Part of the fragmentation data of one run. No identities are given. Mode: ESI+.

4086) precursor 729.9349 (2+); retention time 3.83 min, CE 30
strong (>30%): 177.1124
medium (5-30%): 155.0700 175.0967 195.1223 199.0969 221.1380 239.1491 243.1221 283.1755 287.1492 327.2022 331.1751 371.2291 375.2019

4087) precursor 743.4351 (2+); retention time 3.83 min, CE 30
strong (>30%): 155.0703 177.1123
medium (5-30%): 157.0860 175.0964 181.0866 195.1225 199.0966 239.1492 243.1228 283.1749 287.1509 331.1760 375.2018 419.2268

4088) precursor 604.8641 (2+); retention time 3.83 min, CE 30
strong (>30%): 133.0860
medium (5-30%): 131.0704 137.0598 151.0969 155.0702 177.1122 195.1230 199.0971 239.1488 283.1759
weak (<5%): 134.0895 175.0969 229.1543 243.1236

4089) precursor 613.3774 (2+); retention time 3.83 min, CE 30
strong (>30%): 133.0860
medium (5-30%): 131.0701 155.0703 175.0964 177.1122 195.1233 197.1287 225.1238 239.1495 241.0826 243.1344 259.0929 283.1750 354.1659

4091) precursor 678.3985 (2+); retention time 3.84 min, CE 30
strong (>30%): 155.0707 177.1123
medium (5-30%): 157.0859 175.0966 178.1156 195.1223 199.0960 221.1396 226.9240 226.9465 239.1494 243.1238 283.1751 1248.0449

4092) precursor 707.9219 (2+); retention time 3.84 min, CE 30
strong (>30%): 177.1124
medium (5-30%): 151.0970 155.0704 175.0970 178.1157 195.1227 199.0966 226.9414 239.1487 283.1754 287.1486 327.2014 371.2271 375.2036

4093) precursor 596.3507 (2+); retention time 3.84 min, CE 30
strong (>30%): 133.0860
medium (5-30%): 131.0704 134.0895 137.0598 151.0966 155.0703 175.0968 177.1122 195.1228
weak (<5%): 157.0864 199.0964 239.1494 243.1240 331.1751

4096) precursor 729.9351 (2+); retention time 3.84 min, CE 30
strong (>30%): 155.0704 177.1121
medium (5-30%): 175.0965 195.1229 221.1385 226.9377 239.1493 243.1219 283.1761 327.2004 331.1744 371.2261 375.2008 415.2534

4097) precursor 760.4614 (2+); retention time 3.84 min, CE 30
strong (>30%): 177.1122
medium (5-30%): 155.0705 157.0863 175.0967 195.1224 199.0964 221.1387 239.1486 243.1228 283.1746 287.1490 327.2019 331.1745 371.2291

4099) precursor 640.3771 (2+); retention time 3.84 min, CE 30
strong (>30%): 133.0859
medium (5-30%): 137.0602 155.0703 177.1120 195.1228 199.0963
weak (<5%): 134.0895 151.0963 153.0549 175.0970 239.1481 243.1234 283.1758 287.1478

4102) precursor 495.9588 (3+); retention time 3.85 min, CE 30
strong (>30%): 155.0703 177.1121
medium (5-30%): 151.0970 157.0867 175.0964 195.1226 199.0973 221.1378 239.1501 243.1232 283.1755 287.1479 327.2012 371.2295

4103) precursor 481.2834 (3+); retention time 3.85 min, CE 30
strong (>30%): 177.1121
medium (5-30%): 151.0960 155.0704 155.0991 157.0866 175.0966 178.1163 195.1228 199.0951 221.1378 226.9209 226.9448 239.1493 371.2298

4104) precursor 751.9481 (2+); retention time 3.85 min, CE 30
strong (>30%): 177.1121
medium (5-30%): 151.0967 155.0706 157.0858 175.0966 195.1232 199.0963 221.1390 239.1485 283.1760 287.1509 327.2008 371.2269 375.2022

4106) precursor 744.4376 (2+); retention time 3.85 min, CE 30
strong (>30%): 155.0703 177.1122
medium (5-30%): 151.0966 153.0551 175.0966 178.1157 195.1228 199.0969 221.1380 239.1494 243.1228 283.1750 287.1483 375.2023

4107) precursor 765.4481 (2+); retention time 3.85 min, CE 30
strong (>30%): 155.0703 177.1122
medium (5-30%): 157.0861 175.0971 181.0855 195.1222 199.0970 221.1379 226.9314 239.1491 283.1747 287.1490 331.1758 419.2316

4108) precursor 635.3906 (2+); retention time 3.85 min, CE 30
strong (>30%): 133.0860
medium (5-30%): 134.0900 137.0599 155.0704 175.0963 177.1122 195.1235 199.0965 239.1495 283.1754
weak (<5%): 151.0968 221.1382 243.1226 327.2007

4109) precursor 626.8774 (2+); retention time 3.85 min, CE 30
strong (>30%): 133.0860
medium (5-30%): 131.0704 137.0596 151.0968 155.0701 177.1122 195.1230 199.0964 239.1492 383.2276
weak (<5%): 134.0897 175.0970 221.1387 283.1750

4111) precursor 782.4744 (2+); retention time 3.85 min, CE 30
strong (>30%): 177.1122
medium (5-30%): 155.0705 157.0855 175.0964 195.1234 199.0961 221.1392 239.1497 243.1228 283.1750 287.1490 327.2021 331.1750 371.2269

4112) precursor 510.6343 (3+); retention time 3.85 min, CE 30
strong (>30%): 177.1123
medium (5-30%): 151.0972 155.0705 155.0995 157.0860 175.0969 195.1236 221.1384 226.9248 239.1491 243.1222 283.1759 287.1507 375.1996

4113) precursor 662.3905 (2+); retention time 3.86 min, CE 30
strong (>30%): 155.0702 177.1121
medium (5-30%): 151.0970 153.0553 157.0863 175.0958 181.0862 195.1226 199.0966 221.1384 239.1495 243.1233 283.1756 287.1487

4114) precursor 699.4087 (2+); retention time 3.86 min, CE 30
strong (>30%): 155.0707 177.1123
medium (5-30%): 151.0971 157.0857 175.0964 178.1154 181.0864 195.1231 199.0968 221.1376 239.1494 283.1758 331.1753 701.3867

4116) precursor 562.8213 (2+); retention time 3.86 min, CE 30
strong (>30%): 171.1492 199.1079 227.1026 344.1815 455.2658 583.3239
medium (5-30%): 118.0863 199.1436 229.1183 342.1811 472.2932 555.3298 584.3262 809.4204

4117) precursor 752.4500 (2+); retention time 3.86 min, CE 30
strong (>30%): 177.1121
medium (5-30%): 155.0705 157.0865 175.0968 195.1231 199.0966 221.1373 239.1487 265.1630 283.1746 287.1508 327.2009 331.1767 371.2301

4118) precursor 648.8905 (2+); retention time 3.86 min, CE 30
strong (>30%): 155.0699 177.1122 195.1229 239.1492
medium (5-30%): 137.0596 151.0968 157.0864 175.0965 199.0964 221.1386 243.1228 283.1758 327.2011 371.2289

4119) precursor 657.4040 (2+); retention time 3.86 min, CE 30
strong (>30%): 155.0709 177.1122 195.1234 239.1488
medium (5-30%): 137.0594 157.0860 175.0966 199.0968 221.1385 243.1239 283.1743 287.1496 327.2014 360.1924

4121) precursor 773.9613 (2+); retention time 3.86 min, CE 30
strong (>30%): 177.1121
medium (5-30%): 155.0705 157.0862 175.0973 195.1232 199.0965 221.1386 226.9295 239.1491 283.1755 327.2015 371.2272 415.2516 419.2285

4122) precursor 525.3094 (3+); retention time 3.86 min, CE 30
strong (>30%): 177.1122
medium (5-30%): 151.0968 155.0700 155.0998 157.0865 175.0970 195.1227 199.0966 221.1394 239.1487 243.1221 283.1747 287.1508 327.2002

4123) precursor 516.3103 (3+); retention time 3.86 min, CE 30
strong (>30%): 177.1122
medium (5-30%): 151.0972 155.0705 157.0860 175.0966 195.1233 199.0960 221.1384 226.9444 239.1491 243.1238 283.1761 327.2008 371.2260

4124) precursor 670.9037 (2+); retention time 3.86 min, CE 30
strong (>30%): 155.0704 177.1122 195.1229 239.1486
medium (5-30%): 151.0968 153.0546 157.0863 175.0966 199.0970 221.1391 243.1228 283.1752 287.1488 327.2016

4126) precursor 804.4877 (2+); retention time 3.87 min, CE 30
strong (>30%): 177.1123
medium (5-30%): 155.0705 157.0858 175.0966 195.1223 199.0979 221.1386 239.1498 283.1750 327.2000 331.1750 371.2278 415.2531 419.2259

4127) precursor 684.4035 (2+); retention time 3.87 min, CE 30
strong (>30%): 155.0706 177.1121
medium (5-30%): 151.0968 153.0551 157.0865 175.0964 195.1228 199.0965 239.1490 243.1226 283.1743 287.1493 331.1743 375.2021

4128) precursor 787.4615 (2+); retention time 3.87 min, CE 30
strong (>30%): 177.1122
medium (5-30%): 155.0706 157.0862 175.0964 181.0862 195.1232 199.0965 221.1385 226.9422 239.1494 243.1223 283.1755 287.1496 331.1748

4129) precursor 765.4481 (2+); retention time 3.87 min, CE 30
strong (>30%): 177.1123
medium (5-30%): 155.0703 175.0974 178.1158 181.0864 195.1226 199.0964 221.1375 225.1124 239.1495 243.1236 283.1745 327.2022 463.2523

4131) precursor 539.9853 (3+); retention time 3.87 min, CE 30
strong (>30%): 177.1121
medium (5-30%): 151.0965 155.0705 157.0865 175.0968 195.1230 199.0961 213.1604 215.1389 221.1392 239.1490 283.1772 287.1488 327.2012

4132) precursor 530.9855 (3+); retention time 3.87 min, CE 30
strong (>30%): 177.1122 229.1547
medium (5-30%): 151.0966 155.0699 155.0818 157.0862 175.0964 195.1220 221.1380 230.1580 239.1482 283.1742 327.2014 371.2280

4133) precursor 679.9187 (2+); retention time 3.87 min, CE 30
strong (>30%): 155.0703 177.1122 239.1488
medium (5-30%): 147.1017 151.0969 175.0964 195.1227 199.0963 221.1388 243.1228 283.1747 287.1487 327.2005 331.1762

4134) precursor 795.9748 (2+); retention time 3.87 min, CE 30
strong (>30%): 177.1121
medium (5-30%): 155.0702 157.0859 175.0957 195.1227 199.0964 221.1376 239.1489 283.1748 287.1503 327.2030 371.2260 375.2021 415.2546

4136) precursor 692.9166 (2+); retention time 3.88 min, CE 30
strong (>30%): 155.0703 177.1122
medium (5-30%): 151.0965 157.0862 175.0975 195.1232 199.0964 221.1382 226.9253 239.1479 243.1236 283.1763 327.2033 331.1714

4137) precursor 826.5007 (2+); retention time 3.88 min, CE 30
strong (>30%): 177.1121
medium (5-30%): 155.0704 157.0859 175.0965 195.1228 199.0961 221.1384 239.1482 283.1754 287.1493 327.2012 371.2285 415.2530 463.2545

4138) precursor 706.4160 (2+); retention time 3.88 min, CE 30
strong (>30%): 155.0702 177.1121
medium (5-30%): 151.0969 153.0551 157.0863 175.0965 195.1234 199.0965 201.1120 221.1387 239.1493 243.1230 287.1488 375.2028

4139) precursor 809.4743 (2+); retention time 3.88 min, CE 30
strong (>30%): 155.0703 177.1121
medium (5-30%): 153.0552 157.0864 175.0963 181.0861 195.1227 199.0963 221.1385 225.1126 239.1490 243.1216 283.1756 375.2017

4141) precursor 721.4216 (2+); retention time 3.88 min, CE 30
strong (>30%): 155.0704 177.1122
medium (5-30%): 151.0969 157.0865 175.0963 195.1230 199.0958 221.1383 239.1495 243.1236 283.1761 327.2014 331.1756 371.2277

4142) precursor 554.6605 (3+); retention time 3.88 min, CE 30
strong (>30%): 177.1123
medium (5-30%): 151.0970 155.0704 155.0990 157.0855 175.0965 178.1154 181.0864 195.1225 221.1382 239.1490 243.1227 283.1758 327.2028

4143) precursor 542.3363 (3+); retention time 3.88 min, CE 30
strong (>30%): 177.1123
medium (5-30%): 151.0972 155.0710 157.0863 175.0965 195.1223 221.1378 229.1550 239.1488 283.1751 327.2005 371.2279 415.2548 459.2809

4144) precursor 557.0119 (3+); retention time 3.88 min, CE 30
strong (>30%): 177.1123
medium (5-30%): 151.0965 155.0702 175.0958 195.1224 221.1383 239.1485 243.1236 283.1754 287.1480 327.2023 371.2283 415.2529 459.2814

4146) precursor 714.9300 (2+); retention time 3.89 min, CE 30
strong (>30%): 155.0702 177.1123
medium (5-30%): 151.0970 175.0960 195.1234 199.0967 221.1380 239.1482 243.1237 283.1760 287.1496 327.2015 371.2274 415.2549

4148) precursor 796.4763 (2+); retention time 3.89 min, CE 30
strong (>30%): 177.1122
medium (5-30%): 151.0971 155.0708 157.0868 175.0971 178.1166 181.0856 195.1232 199.0959 221.1387 239.1491 243.1226 283.1751 327.2008

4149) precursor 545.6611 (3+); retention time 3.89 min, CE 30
strong (>30%): 177.1118
medium (5-30%): 151.0969 155.0707 157.0862 175.0967 178.1158 195.1234 199.0965 221.1388 239.1487 243.1237 283.1756 327.2014 371.2268

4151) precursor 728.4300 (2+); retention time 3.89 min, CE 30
strong (>30%): 155.0702 177.1121
medium (5-30%): 151.0968 153.0547 157.0863 175.0961 195.1230 199.0969 221.1379 226.9299 239.1494 243.1228 283.1765 287.1505

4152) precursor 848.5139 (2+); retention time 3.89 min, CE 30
strong (>30%): 177.1122
medium (5-30%): 155.0706 175.0964 195.1232 199.0968 221.1386 226.9245 239.1492 243.1240 283.1765 327.2019 331.1747 371.2281 415.2557

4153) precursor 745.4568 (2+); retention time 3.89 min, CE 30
strong (>30%): 177.1122
medium (5-30%): 151.0969 155.0701 157.0866 175.0970 195.1225 199.0969 221.1380 239.1487 243.1231 283.1758 287.1494 327.2024 371.2281

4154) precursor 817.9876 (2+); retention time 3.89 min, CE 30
strong (>30%): 177.1121
medium (5-30%): 155.0704 157.0863 175.0966 195.1225 199.0970 221.1371 239.1484 243.1238 283.1750 287.1478 327.2010 331.1773 371.2276

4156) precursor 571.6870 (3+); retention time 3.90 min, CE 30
strong (>30%): 177.1121
medium (5-30%): 155.0711 157.0863 175.0968 195.1227 199.0956 221.1386 226.9301 239.1487 283.1747 287.1483 327.2007 371.2260 415.2533

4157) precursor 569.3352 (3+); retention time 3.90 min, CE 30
strong (>30%): 177.1122
medium (5-30%): 151.0968 153.0548 155.0702 157.0860 175.0969 178.1145 195.1228 199.0956 221.1386 226.9280 239.1486 283.1750 287.1498

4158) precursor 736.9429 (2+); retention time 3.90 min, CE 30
strong (>30%): 155.0703 177.1122
medium (5-30%): 151.0969 157.0860 175.0965 195.1230 199.0963 221.1385 239.1484 243.1237 245.1276 283.1764 287.1490 327.2033

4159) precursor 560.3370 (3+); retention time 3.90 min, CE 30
strong (>30%): 177.1122
medium (5-30%): 155.0706 155.0994 157.0856 175.0969 181.0854 195.1221 201.1115 221.1386 239.1492 243.1221 283.1763 287.1484 327.2006

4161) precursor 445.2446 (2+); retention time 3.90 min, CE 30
strong (>30%): 136.0758 229.1548 235.1442 245.1285 383.2288
medium (5-30%): 127.0867 133.0861 155.0815 217.1335 236.1477 263.1390 286.1764 399.2030 400.2068

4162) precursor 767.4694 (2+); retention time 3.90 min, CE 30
strong (>30%): 177.1122
medium (5-30%): 151.0967 155.0705 175.0963 195.1226 199.0970 221.1387 239.1494 243.1231 283.1760 287.1480 327.2023 331.1747 371.2293

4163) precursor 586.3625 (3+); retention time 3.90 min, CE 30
strong (>30%): 177.1121
medium (5-30%): 155.0701 157.0861 175.0967 178.1153 195.1223 199.0969 221.1384 239.1492 283.1747 327.2016 371.2281 415.2525 459.2830

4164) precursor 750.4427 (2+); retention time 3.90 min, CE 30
strong (>30%): 155.0706 177.1121
medium (5-30%): 151.0968 153.0546 157.0860 175.0965 195.1228 199.0960 221.1381 239.1492 243.1228 283.1762 287.1494 331.1765

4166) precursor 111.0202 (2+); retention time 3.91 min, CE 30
strong (>30%): 78.9990 88.0042 90.5069 99.5122 111.0202
medium (5-30%): 69.9936 83.9969 89.0019 91.5046 100.0140 100.5099 115.9641 133.9746 138.9802

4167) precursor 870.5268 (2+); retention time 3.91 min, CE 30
strong (>30%): 177.1121
medium (5-30%): 155.0702 157.0858 175.0965 195.1232 199.0962 221.1386 239.1489 283.1762 327.2010 371.2288 375.2021 415.2524 459.2810

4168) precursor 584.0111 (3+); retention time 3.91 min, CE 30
strong (>30%): 177.1123
medium (5-30%): 151.0965 155.0701 157.0856 175.0959 178.1159 195.1229 199.0973 221.1384 226.9395 239.1497 265.1651 283.1754 327.2010

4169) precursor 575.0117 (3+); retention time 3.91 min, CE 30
strong (>30%): 177.1123
medium (5-30%): 151.0968 155.0706 175.0969 178.1167 195.1225 199.0974 221.1388 239.1490 243.1215 283.1754 327.1983 371.2259 415.2563

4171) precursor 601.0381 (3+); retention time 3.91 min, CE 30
strong (>30%): 177.1122
medium (5-30%): 155.0699 157.0861 175.0969 195.1224 221.1385 226.9304 239.1490 283.1757 327.2019 371.2274 415.2554 459.2835 503.3107

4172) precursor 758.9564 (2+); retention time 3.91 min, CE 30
strong (>30%): 155.0704 177.1124 344.1828
medium (5-30%): 175.0969 195.1230 221.1387 226.9370 227.1028 239.1490 243.1228 283.1764 287.1496 327.2005 371.2289

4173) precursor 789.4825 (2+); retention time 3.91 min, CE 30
strong (>30%): 177.1124
medium (5-30%): 151.0968 155.0702 157.0862 175.0967 195.1235 199.0972 221.1384 239.1486 283.1758 287.1482 327.2021 371.2279 383.2296

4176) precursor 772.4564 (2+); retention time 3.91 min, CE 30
strong (>30%): 155.0704 177.1121
medium (5-30%): 153.0551 157.0866 175.0964 181.0866 195.1227 199.0964 226.9295 239.1491 243.1232 283.1752 287.1484 375.2010

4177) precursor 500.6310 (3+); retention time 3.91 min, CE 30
strong (>30%): 155.0700 177.1122
medium (5-30%): 151.0965 153.0552 155.0989 157.0862 175.0968 195.1231 199.0970 226.9284 239.1491 243.1203 283.1736 287.1499

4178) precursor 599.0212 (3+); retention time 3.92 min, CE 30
strong (>30%): 177.1122
medium (5-30%): 155.0700 155.0994 157.0861 175.0970 178.1162 195.1227 199.1258 221.1380 226.9223 226.9483 239.1496 283.1750 371.2257

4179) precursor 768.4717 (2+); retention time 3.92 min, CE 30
strong (>30%): 177.1124
medium (5-30%): 155.0703 157.0860 175.0966 178.1163 195.1226 199.0965 221.1384 239.1483 243.1238 283.1772 287.1486 327.2024 371.2296

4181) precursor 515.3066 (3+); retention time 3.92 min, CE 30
strong (>30%): 155.0709 177.1122
medium (5-30%): 151.0969 155.1002 157.0863 175.0966 181.0854 195.1222 199.0966 221.1382 226.9386 239.1494 283.1757 287.1480

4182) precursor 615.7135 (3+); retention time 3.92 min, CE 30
strong (>30%): 177.1121
medium (5-30%): 155.0706 157.0861 175.0965 195.1228 221.1387 226.9398 239.1488 265.1663 283.1759 327.2020 371.2276 415.2545 459.2794

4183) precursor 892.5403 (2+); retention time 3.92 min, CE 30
strong (>30%): 177.1121
medium (5-30%): 155.0697 157.0859 175.0966 221.1383 229.1545 230.1586 239.1489 283.1758 327.2016 371.2283 383.2298 384.2320 385.2353

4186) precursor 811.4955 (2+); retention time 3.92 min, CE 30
strong (>30%): 177.1121
medium (5-30%): 155.0704 157.0866 175.0964 195.1226 199.0962 221.1386 239.1493 283.1748 287.1495 327.2011 331.1758 371.2279 415.2528

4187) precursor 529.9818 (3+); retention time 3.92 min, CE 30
strong (>30%): 177.1123 229.1547
medium (5-30%): 155.0699 155.0838 175.0967 195.1227 239.1487 302.1505 376.2246
weak (<5%): 151.0971 155.0982 245.1299 283.1747 371.2126

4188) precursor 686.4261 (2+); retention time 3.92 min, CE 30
strong (>30%): 155.0703 177.1121
medium (5-30%): 151.0968 175.0967 195.1228 199.0968 221.1384 239.1491 243.1227 283.1752 287.1491 327.2022 331.1748 371.2284

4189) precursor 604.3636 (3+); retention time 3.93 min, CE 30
strong (>30%): 177.1120
medium (5-30%): 155.0703 155.0990 157.0861 175.0968 195.1228 199.0965 221.1391 229.1550 239.1484 243.1222 245.1292 283.1760 371.2275

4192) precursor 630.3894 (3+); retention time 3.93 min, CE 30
strong (>30%): 177.1122
medium (5-30%): 155.0706 157.0862 175.0966 178.1159 195.1231 199.0969 221.1385 239.1492 265.1648 283.1754 327.2007 371.2274 415.2527

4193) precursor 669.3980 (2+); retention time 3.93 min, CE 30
strong (>30%): 155.0702 177.1122
medium (5-30%): 151.0968 153.0551 157.0863 175.0969 181.0850 195.1228 199.0967 221.1383 239.1496 243.1233 283.1756 287.1491

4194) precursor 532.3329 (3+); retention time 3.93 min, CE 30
strong (>30%): 177.1124
medium (5-30%): 151.0965 155.0700 157.0861 175.0969 195.1238 199.0964 215.1394 221.1376 239.1489 243.1246 283.1747 327.2009 371.2261

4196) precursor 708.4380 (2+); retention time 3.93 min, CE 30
strong (>30%): 155.0705 177.1121 229.1546
medium (5-30%): 151.0968 175.0966 195.0769 195.1223 199.0970 221.1372 239.1502 243.1231 283.1763 327.2013 371.2271

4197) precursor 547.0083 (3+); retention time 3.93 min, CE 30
strong (>30%): 177.1121
medium (5-30%): 151.0971 155.0701 175.0964 195.1227 199.0969 221.1384 226.9362 229.1552 239.1494 283.1756 327.2016 371.2270 415.2535

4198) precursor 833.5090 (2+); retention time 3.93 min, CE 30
strong (>30%): 177.1122
medium (5-30%): 155.0705 157.0858 175.0968 195.1229 199.0965 221.1395 239.1483 243.1233 283.1747 327.2023 371.2284 415.2552 473.2772

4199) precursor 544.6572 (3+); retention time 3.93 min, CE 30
strong (>30%): 155.0704 177.1124
medium (5-30%): 151.0972 157.0864 175.0963 195.1228 199.0961 221.1389 229.1551 239.1489 243.1226 287.1478 331.1747 481.2583

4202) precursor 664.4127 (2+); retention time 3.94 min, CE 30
strong (>30%): 155.0705 177.1123
medium (5-30%): 151.0968 157.0862 175.0959 181.0861 195.1229 199.0967 221.1388 226.9304 239.1496 243.1227 283.1759 327.2007

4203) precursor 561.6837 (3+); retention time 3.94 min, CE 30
strong (>30%): 177.1122
medium (5-30%): 151.0965 155.0703 157.0865 175.0964 195.1234 199.0967 221.1382 239.1492 243.1231 283.1750 327.2019 371.2276 415.2538

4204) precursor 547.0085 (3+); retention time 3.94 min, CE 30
strong (>30%): 177.1121
medium (5-30%): 151.0963 155.0701 157.0856 175.0973 178.1156 195.1226 199.0963 221.1388 239.1492 283.1747 327.2012 371.2283 415.2547

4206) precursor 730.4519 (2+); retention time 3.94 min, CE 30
strong (>30%): 155.0703 177.1121 239.1490
medium (5-30%): 151.0970 157.0858 175.0965 195.1234 199.0960 221.1384 243.1227 283.1750 287.1486 327.2024 375.2026

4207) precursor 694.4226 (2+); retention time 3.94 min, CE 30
strong (>30%): 177.1122
medium (5-30%): 155.0698 175.0965 195.1234 199.0967 221.1385 239.1487 243.1238 283.1753 287.1480 327.2019 331.1750 371.2275 415.2580

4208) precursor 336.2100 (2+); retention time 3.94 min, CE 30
strong (>30%): 72.0808 86.0964 120.0807 132.1018
medium (5-30%): 126.0548 171.1492 195.1126 199.1441 217.1336 245.1282 294.1811 296.1972 342.1812 473.2765

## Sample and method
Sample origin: Lacticaseibacillus casei
Mass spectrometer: Thermo Orbitrap Exploris 120
Material: bacterial cells
Time: 2 hours
Treatment: hydrogen peroxide oxidative stress
Method: positive ion mode, reversed phase
Genotype: evolved strain
Medium: MRS
Dose: 1.5 mM
Data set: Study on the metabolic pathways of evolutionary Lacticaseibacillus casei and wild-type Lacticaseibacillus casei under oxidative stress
